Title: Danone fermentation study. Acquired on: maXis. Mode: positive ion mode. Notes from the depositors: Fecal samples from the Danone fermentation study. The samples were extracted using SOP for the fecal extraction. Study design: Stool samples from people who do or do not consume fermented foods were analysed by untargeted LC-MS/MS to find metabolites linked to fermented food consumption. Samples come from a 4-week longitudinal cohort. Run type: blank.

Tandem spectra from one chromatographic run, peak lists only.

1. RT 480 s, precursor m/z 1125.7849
M/Z,abundance
217.123,2
303.873,2
313.270,2
514.863,2
554.309,2
574.872,2
583.765,2
607.121,2
736.844,2
739.076,2
814.160,2
888.537,2
1083.744,3
1084.747,2
1086.062,2
1091.607,2
1121.758,3
1121.823,4
1122.852,6
1123.675,2
1124.127,2
1125.783,100

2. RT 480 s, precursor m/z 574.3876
M/Z,abundance
99.080,8
157.123,6
164.930,3
175.135,3
181.054,2
206.138,8
215.160,3
233.177,3
233.928,3
235.163,4
256.886,2
264.183,2
273.200,2
337.105,2
460.812,2
517.390,2
537.055,2
563.408,3
565.805,2
571.899,4
572.403,4
574.389,100

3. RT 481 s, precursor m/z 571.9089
M/Z,abundance
81.032,53
99.078,59
100.085,23
157.123,100
175.130,24
177.108,23
206.127,40
206.150,25
264.183,46
320.244,24
331.208,29
407.316,24
422.022,23
430.310,24
527.339,31
537.141,22
555.409,22
563.405,41
569.314,40
569.538,25
570.042,24
571.908,27

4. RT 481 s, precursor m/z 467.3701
M/Z,abundance
111.115,10
174.081,7
188.036,6
194.108,10
203.029,8
208.024,8
226.821,10
249.914,7
271.177,7
285.012,7
310.165,7
321.116,7
379.225,16
391.999,9
421.357,13
425.059,8
429.315,6
439.206,7
464.391,8
465.360,13
465.510,10
467.373,100

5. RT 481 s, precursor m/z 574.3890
M/Z,abundance
93.041,4
99.080,5
101.073,6
139.029,3
156.186,4
157.121,9
186.123,4
203.117,3
206.145,6
228.997,3
240.986,5
296.913,4
310.929,4
311.827,4
334.940,3
354.246,4
528.487,3
548.489,4
571.402,8
571.921,4
572.404,5
574.390,100

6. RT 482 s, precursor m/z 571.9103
M/Z,abundance
100.083,36
101.094,33
117.036,41
117.098,49
142.935,38
157.118,62
158.131,41
158.985,33
175.130,37
177.117,41
206.111,55
206.140,67
234.183,48
248.918,36
262.117,36
347.220,36
527.762,41
528.988,56
563.387,100
569.231,37
569.280,41
569.535,36

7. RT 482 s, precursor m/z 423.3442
M/Z,abundance
139.003,4
154.944,3
177.044,4
180.996,8
187.179,3
199.009,4
211.233,3
277.142,4
279.053,4
281.146,6
306.998,3
309.131,3
311.131,3
324.920,3
365.142,4
365.191,7
396.227,3
407.364,4
421.105,5
421.146,5
421.217,7
423.344,100

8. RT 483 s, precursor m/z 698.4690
M/Z,abundance
99.082,8
101.097,18
115.075,19
117.090,60
175.131,23
186.121,15
215.142,12
216.162,11
233.169,11
244.170,16
245.094,10
273.190,19
302.205,19
337.101,15
447.291,10
487.327,9
688.413,10
688.516,10
695.992,19
696.487,20
696.578,10
698.468,100

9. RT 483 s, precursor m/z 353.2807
M/Z,abundance
75.026,8
77.005,5
79.022,8
95.017,14
107.051,4
113.026,6
113.079,4
117.073,17
131.087,15
139.083,6
167.180,4
175.132,4
296.299,5
313.295,35
314.297,6
331.302,100
332.306,16
349.316,18
350.320,10

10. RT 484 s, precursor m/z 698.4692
M/Z,abundance
81.025,6
99.079,8
115.077,8
117.089,10
175.134,22
185.120,7
186.124,17
233.175,7
244.157,5
273.181,5
337.102,6
389.248,8
401.354,5
429.294,6
505.341,7
563.379,5
677.431,5
679.474,7
688.487,8
695.987,16
696.505,7
698.465,100

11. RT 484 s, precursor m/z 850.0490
M/Z,abundance
245.935,10
319.931,7
523.957,4
563.967,6
675.990,10
693.996,6
695.984,6
808.000,100
809.006,17
850.049,34

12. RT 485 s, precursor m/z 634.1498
M/Z,abundance
87.045,18
99.079,12
137.110,20
223.070,14
224.065,15
225.065,20
227.034,16
227.059,12
280.158,11
283.265,19
286.011,22
300.068,12
301.053,22
301.080,16
309.286,20
357.071,31
358.072,23
371.096,16
372.102,12
375.095,14
631.396,19
634.154,100

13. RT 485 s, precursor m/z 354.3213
M/Z,abundance
75.026,23
77.006,25
79.022,6
93.036,13
95.016,22
99.063,11
107.051,23
117.074,15
121.066,9
131.089,29
135.081,12
145.104,4
147.083,10
148.087,6
167.118,4
313.294,25
314.299,12
331.302,100
332.303,24
333.304,11
349.311,20
354.320,60

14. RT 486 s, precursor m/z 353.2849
M/Z,abundance
75.025,8
77.005,8
93.037,11
95.017,17
107.053,8
117.072,23
131.089,7
135.085,11
147.084,21
203.145,6
218.200,6
229.178,6
268.975,7
292.812,6
313.291,23
317.199,6
331.254,5
331.302,100
332.305,30
349.315,20
351.211,7
353.284,53

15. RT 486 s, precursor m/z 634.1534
M/Z,abundance
81.031,14
145.086,18
224.060,20
225.057,29
227.043,28
283.262,35
285.035,15
286.006,22
297.083,22
298.088,16
302.059,16
309.278,30
358.061,15
361.030,19
362.024,14
372.110,23
374.097,30
376.086,14
448.115,18
573.475,14
631.443,17
634.154,100

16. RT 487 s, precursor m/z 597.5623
M/Z,abundance
113.098,3
117.036,4
139.042,3
159.149,3
179.108,3
234.186,3
264.865,6
270.080,3
313.287,3
329.285,4
331.304,4
341.356,3
345.284,9
391.204,3
422.271,3
439.230,3
545.381,3
580.496,3
595.399,6
595.470,4
595.540,6
597.564,100

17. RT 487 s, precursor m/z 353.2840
M/Z,abundance
75.027,13
77.006,18
95.016,7
111.122,10
113.077,8
117.072,22
130.078,7
131.086,27
143.125,7
225.258,9
251.267,9
295.283,8
313.291,30
314.295,8
331.302,100
331.724,8
332.314,15
349.315,20
350.319,7
351.189,11
351.325,9
353.283,79

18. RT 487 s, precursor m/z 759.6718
M/Z,abundance
118.096,3
166.044,3
211.096,2
333.209,2
355.304,2
384.325,3
429.295,5
471.377,3
592.325,2
665.598,2
666.589,3
683.602,3
696.584,2
701.639,2
713.944,2
723.637,2
728.490,2
728.994,2
733.572,2
736.996,3
757.488,4
759.674,100

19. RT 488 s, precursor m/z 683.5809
M/Z,abundance
117.090,12
134.124,4
171.013,5
173.120,5
184.121,5
301.206,5
337.118,4
338.106,10
353.228,5
353.284,100
354.287,28
355.296,7
365.137,13
366.141,14
384.296,5
597.951,15
599.936,4
665.627,5

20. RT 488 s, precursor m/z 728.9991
M/Z,abundance
117.092,9
175.135,6
186.124,4
233.175,5
724.598,6
725.608,100
726.022,13
726.521,16
726.606,26
727.025,8
729.000,89

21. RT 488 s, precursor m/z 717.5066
M/Z,abundance
81.029,13
99.082,10
117.091,97
157.122,10
175.133,100
186.126,55
204.155,10
215.142,30
233.174,51
234.175,9
244.164,38
273.188,12
291.215,27
299.728,10
309.234,8
314.204,9
331.210,11
371.243,10
385.329,8
389.245,9
549.372,8
665.602,9

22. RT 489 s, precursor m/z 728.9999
M/Z,abundance
81.030,3
101.096,2
117.090,11
175.133,8
186.126,4
215.146,4
233.174,2
244.167,2
291.218,3
331.209,2
429.279,2
717.495,2
718.008,3
724.599,3
725.603,40
726.023,14
726.527,18
726.609,9
727.017,6
727.075,2
728.999,100

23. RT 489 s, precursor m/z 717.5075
M/Z,abundance
81.032,26
99.080,10
101.095,14
115.077,7
117.091,100
118.095,11
135.102,7
175.133,47
176.133,8
186.122,20
215.146,45
233.174,30
244.167,26
273.187,14
291.217,10
302.204,10
371.241,9
384.317,8
389.253,8
407.301,9
447.288,7
488.325,7

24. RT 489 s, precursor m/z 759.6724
M/Z,abundance
91.059,8
100.122,6
101.069,6
184.072,10
201.169,6
337.256,6
338.100,6
355.169,6
401.357,7
403.366,5
649.422,5
665.615,10
701.599,10
713.950,11
728.505,23
729.008,7
730.555,7
743.569,8
757.005,14
757.508,9
758.023,7
759.679,100

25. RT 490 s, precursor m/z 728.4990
M/Z,abundance
81.032,3
117.090,7
118.095,1
175.132,8
186.122,2
215.144,3
233.176,3
244.169,2
255.157,1
273.183,1
291.220,1
302.203,1
389.255,2
717.506,3
718.010,2
724.605,23
725.607,16
726.020,20
726.462,1
726.527,10
726.611,4
728.498,100

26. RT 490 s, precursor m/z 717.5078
M/Z,abundance
81.032,13
99.078,5
117.091,100
135.102,5
175.133,51
186.123,21
215.144,26
216.150,4
233.174,26
234.182,5
244.165,25
270.708,5
271.210,7
273.185,12
291.218,14
302.205,7
302.709,7
331.229,7
349.259,6
389.260,5
487.323,9
563.383,5

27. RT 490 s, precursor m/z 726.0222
M/Z,abundance
117.091,7
723.602,100
726.023,12

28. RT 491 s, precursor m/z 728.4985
M/Z,abundance
81.031,1
99.080,1
117.091,8
175.132,4
176.139,1
186.124,4
215.144,4
233.175,2
244.167,3
273.187,1
291.219,2
302.199,1
331.228,1
389.271,1
717.504,2
718.015,1
724.602,10
725.608,7
726.018,17
726.523,14
726.605,2
728.498,100

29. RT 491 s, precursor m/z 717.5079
M/Z,abundance
81.031,13
101.094,10
117.091,100
118.094,7
157.110,6
175.133,43
176.138,11
186.125,31
204.154,8
215.145,22
233.175,24
234.182,6
244.166,31
273.187,13
274.188,7
291.214,9
302.205,12
313.197,10
331.236,5
429.281,6
447.294,9
487.318,6

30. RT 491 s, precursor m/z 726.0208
M/Z,abundance
117.090,14
175.132,6
233.172,5
717.510,6
723.603,100
726.023,29

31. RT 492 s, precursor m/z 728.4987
M/Z,abundance
81.031,1
99.078,2
117.092,6
175.133,6
186.123,3
215.145,2
233.176,2
244.165,2
302.206,2
331.219,1
337.108,1
389.245,2
487.323,1
505.333,2
679.464,2
717.507,3
718.004,1
724.600,6
725.604,2
726.023,12
726.523,12
728.500,100

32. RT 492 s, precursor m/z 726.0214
M/Z,abundance
117.092,17
175.133,11
186.125,5
215.145,5
233.174,8
717.510,5
718.008,4
722.589,38
723.601,100
726.019,24

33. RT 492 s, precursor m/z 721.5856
M/Z,abundance
81.032,1
99.080,1
101.097,1
115.075,1
117.090,5
175.132,1
186.125,1
215.145,1
233.172,2
244.167,1
273.188,1
291.215,1
302.714,1
328.759,1
331.232,1
349.250,1
717.518,1
719.582,1
719.620,1
721.586,100

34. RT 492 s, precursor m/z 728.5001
M/Z,abundance
87.044,1
117.092,7
118.093,2
175.137,3
186.124,3
215.147,2
233.171,2
244.167,3
273.192,2
337.104,2
389.249,1
429.288,2
717.502,4
718.024,2
718.516,2
724.606,7
725.524,1
725.607,4
726.018,15
726.452,1
726.522,12
728.499,100

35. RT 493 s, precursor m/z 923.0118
M/Z,abundance
227.925,5
229.920,5
245.936,7
247.930,13
248.917,4
250.912,8
319.933,9
321.928,19
339.938,4
431.947,6
433.941,6
453.948,12
543.961,4
563.966,6
565.965,16
657.973,5
675.977,5
677.978,42
678.973,7
789.988,51
790.989,11
923.013,100

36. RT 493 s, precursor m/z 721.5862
M/Z,abundance
81.031,1
117.091,3
175.131,2
186.122,1
215.146,1
291.213,1
715.526,1
721.586,100

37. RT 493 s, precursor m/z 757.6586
M/Z,abundance
186.106,7
191.056,7
232.971,6
237.020,6
261.911,7
263.898,7
365.142,9
387.844,7
427.335,11
435.010,7
513.405,10
579.948,6
586.686,9
681.611,8
702.275,7
711.960,34
712.953,10
713.949,16
714.964,6
722.516,7
729.005,16
757.658,100

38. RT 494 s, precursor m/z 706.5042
M/Z,abundance
108.086,5
117.092,39
166.129,5
175.132,32
176.137,5
204.152,11
233.176,21
234.180,6
291.216,10
365.138,19
366.137,5
703.551,5
703.629,100
704.639,56

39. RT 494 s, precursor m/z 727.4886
M/Z,abundance
81.033,8
117.090,47
175.130,13
186.125,14
215.145,18
233.175,7
255.156,6
273.185,8
302.208,13
337.105,19
389.253,10
447.305,9
563.377,11
622.435,7
688.988,6
717.517,6
718.516,6
723.583,18
724.600,28
725.019,14
725.515,16
727.493,100

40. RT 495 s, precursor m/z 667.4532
M/Z,abundance
87.044,83
101.058,16
133.087,12
145.085,14
171.011,17
203.128,44
229.139,16
258.162,13
261.162,15
291.104,14
311.303,24
341.218,15
346.163,13
409.255,14
643.581,21
643.621,13
646.439,17
647.427,16
664.484,24
664.982,19
665.487,16
667.452,100

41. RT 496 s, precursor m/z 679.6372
M/Z,abundance
101.059,4
337.104,31
338.102,5
364.353,16
365.136,100
365.354,6
366.141,19
380.346,6
381.385,61
382.388,14
397.381,49
398.384,14
597.950,15
639.985,4
645.633,10
661.530,6
661.626,50
662.628,19
663.644,6
677.410,15
679.634,72

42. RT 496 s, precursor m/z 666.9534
M/Z,abundance
87.044,100
117.090,11
154.096,11
159.141,13
200.128,44
203.126,19
229.144,15
255.160,10
258.167,21
312.309,10
316.183,12
337.115,12
343.248,10
359.195,11
402.104,11
457.271,15
475.297,11
646.413,12
662.783,12
664.474,41
664.982,23
666.961,93

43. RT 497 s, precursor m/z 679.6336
M/Z,abundance
100.113,12
337.104,52
338.106,9
364.356,21
365.134,100
366.143,21
367.137,7
380.350,6
381.342,6
381.382,41
382.388,14
383.392,10
397.378,43
398.376,16
597.963,8
645.629,5
661.622,62
662.627,27
663.644,7
677.415,10
677.918,9
679.640,69

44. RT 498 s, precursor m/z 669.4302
M/Z,abundance
81.032,2
87.044,32
88.051,2
168.978,2
200.123,4
203.125,4
229.145,2
258.166,3
287.185,4
341.186,2
417.038,2
417.250,2
533.401,2
646.427,5
646.934,3
666.420,2
666.512,2
666.732,2
666.954,29
667.452,12
667.626,2
669.431,100

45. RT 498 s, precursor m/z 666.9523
M/Z,abundance
81.027,13
87.044,61
171.103,8
175.130,10
200.121,30
203.128,16
229.142,12
259.165,9
279.179,8
287.688,9
319.213,11
359.206,8
371.241,7
399.241,11
432.791,10
495.263,8
632.453,11
646.434,12
663.483,8
664.470,9
664.976,16
666.954,100

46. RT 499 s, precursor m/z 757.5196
M/Z,abundance
115.078,1
117.091,6
175.134,4
186.124,4
233.145,1
233.169,2
255.162,1
273.168,1
273.186,2
302.204,2
349.260,1
365.135,24
366.136,7
367.141,2
389.251,3
447.292,2
711.958,2
713.962,2
755.043,21
755.545,11
755.634,2
757.521,100

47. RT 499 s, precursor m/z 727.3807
M/Z,abundance
244.164,4
337.103,100
338.105,24
339.111,6
413.260,4

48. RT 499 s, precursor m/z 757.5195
M/Z,abundance
81.030,1
99.081,2
117.091,7
175.131,3
186.124,3
215.147,2
233.173,4
273.191,2
291.213,2
302.206,1
313.200,1
331.210,2
365.136,16
366.136,2
389.248,2
413.260,1
711.960,3
713.950,2
737.496,1
755.038,23
755.546,18
757.519,100

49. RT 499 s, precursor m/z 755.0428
M/Z,abundance
81.032,11
117.091,40
175.135,18
186.125,10
215.147,7
233.174,18
244.168,10
291.213,10
302.206,15
313.198,8
365.135,49
366.143,12
413.273,8
505.337,7
711.962,29
713.948,8
744.551,11
746.550,9
747.038,15
752.531,7
752.577,8
755.043,100

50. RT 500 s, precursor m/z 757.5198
M/Z,abundance
81.032,2
117.091,8
175.133,3
176.139,1
186.126,1
215.139,2
233.172,3
244.159,1
255.154,1
273.188,2
291.214,1
331.227,1
365.138,3
366.137,1
545.372,1
711.963,2
746.523,1
754.944,1
755.044,16
755.413,1
755.545,12
757.520,100

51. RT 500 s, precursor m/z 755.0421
M/Z,abundance
81.032,12
117.091,54
118.095,8
175.133,17
186.124,8
215.145,7
233.175,16
244.166,12
273.192,9
291.217,10
302.209,7
313.199,9
365.141,18
407.295,6
679.459,7
711.960,10
746.518,6
747.046,7
747.538,6
752.563,19
753.077,7
755.041,100

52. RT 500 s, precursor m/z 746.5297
M/Z,abundance
81.032,12
101.095,10
115.074,8
117.091,100
175.133,58
176.139,6
186.127,40
215.145,29
233.174,31
234.176,11
244.168,15
273.172,7
291.212,9
302.176,6
302.207,6
331.222,7
389.246,13
407.304,5
487.322,7
505.336,5
563.396,7
746.531,8

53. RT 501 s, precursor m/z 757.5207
M/Z,abundance
81.030,1
117.091,8
175.133,5
186.124,2
215.145,3
233.171,2
244.166,3
273.186,2
302.207,1
313.193,1
331.224,1
389.255,1
487.321,1
711.956,1
713.943,1
746.530,2
747.028,1
747.520,1
755.043,19
755.544,14
757.522,100

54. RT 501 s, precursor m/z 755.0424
M/Z,abundance
81.031,10
99.080,8
117.090,52
118.095,10
175.133,46
186.124,19
215.144,15
233.173,22
244.165,12
255.157,12
273.190,11
291.221,12
302.211,11
313.196,8
331.222,10
365.134,14
371.239,8
680.458,9
711.959,23
747.542,8
752.564,14
755.043,100

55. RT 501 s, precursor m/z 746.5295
M/Z,abundance
81.031,13
115.075,5
117.091,100
118.096,8
157.102,5
157.121,4
175.132,39
176.137,8
186.123,22
215.145,26
233.173,36
244.165,25
270.712,4
273.188,15
291.216,10
302.210,6
331.216,4
349.261,7
389.243,7
429.284,7
447.296,6
563.374,7

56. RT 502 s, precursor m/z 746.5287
M/Z,abundance
81.031,10
99.082,12
115.076,10
117.090,100
118.094,9
157.105,5
175.132,72
176.139,5
186.123,44
204.152,5
215.145,30
233.174,40
234.176,5
244.166,37
273.186,24
291.216,11
302.207,12
302.708,6
331.230,8
349.259,8
389.249,5
487.326,5

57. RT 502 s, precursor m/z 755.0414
M/Z,abundance
81.033,8
99.081,19
117.091,62
118.093,6
175.133,31
186.121,10
215.147,13
233.173,19
244.168,14
291.218,10
302.210,7
313.193,10
365.129,9
389.252,8
407.306,7
487.322,7
563.377,8
711.965,12
747.032,6
752.560,11
753.062,15
755.042,100

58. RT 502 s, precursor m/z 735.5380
M/Z,abundance
99.080,10
101.098,5
115.076,19
116.079,5
117.091,87
137.108,6
175.133,100
176.132,12
177.136,5
204.155,27
233.175,47
234.181,10
262.193,6
291.216,21
320.735,6
350.271,6
367.264,6
407.304,7
425.211,8
465.342,7
733.535,12
735.527,8

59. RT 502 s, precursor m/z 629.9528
M/Z,abundance
99.080,66
100.082,11
101.097,13
115.075,13
117.090,28
157.124,100
175.133,18
206.142,21
215.168,33
233.167,11
235.163,37
262.207,24
264.179,22
273.207,16
291.229,18
293.199,15
295.193,14
322.221,33
507.065,12
608.149,10
611.414,11
629.954,36

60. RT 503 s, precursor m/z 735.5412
M/Z,abundance
99.081,7
117.090,88
118.095,7
146.112,7
157.124,6
175.134,100
176.134,12
204.153,31
233.175,62
234.178,5
262.196,17
291.217,34
320.238,5
349.257,9
407.302,6
523.375,7
733.466,4
733.544,42

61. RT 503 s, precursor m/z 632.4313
M/Z,abundance
81.031,3
99.083,9
157.121,3
158.125,3
175.131,2
177.121,2
206.139,5
215.165,3
233.174,2
235.177,2
247.018,2
264.182,2
293.700,1
371.235,2
513.746,2
545.376,2
611.824,2
621.984,2
622.420,3
629.947,4
630.442,7
632.433,100

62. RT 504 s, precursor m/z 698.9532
M/Z,abundance
87.044,22
200.121,12
203.125,7
229.147,5
271.206,3
287.189,5
299.063,5
315.124,4
337.100,7
341.189,3
349.254,4
399.246,4
417.367,6
429.283,3
539.559,4
577.294,4
675.469,5
675.949,6
695.968,18
696.476,23
696.985,17
698.955,100

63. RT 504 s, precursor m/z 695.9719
M/Z,abundance
81.028,14
87.044,100
117.093,18
145.087,12
200.120,23
203.130,28
229.142,12
233.173,23
255.151,7
258.156,17
261.167,7
295.083,8
341.194,7
366.145,7
515.324,19
631.399,8
675.459,8
675.963,10
676.452,11
690.425,8
693.492,23
695.977,100
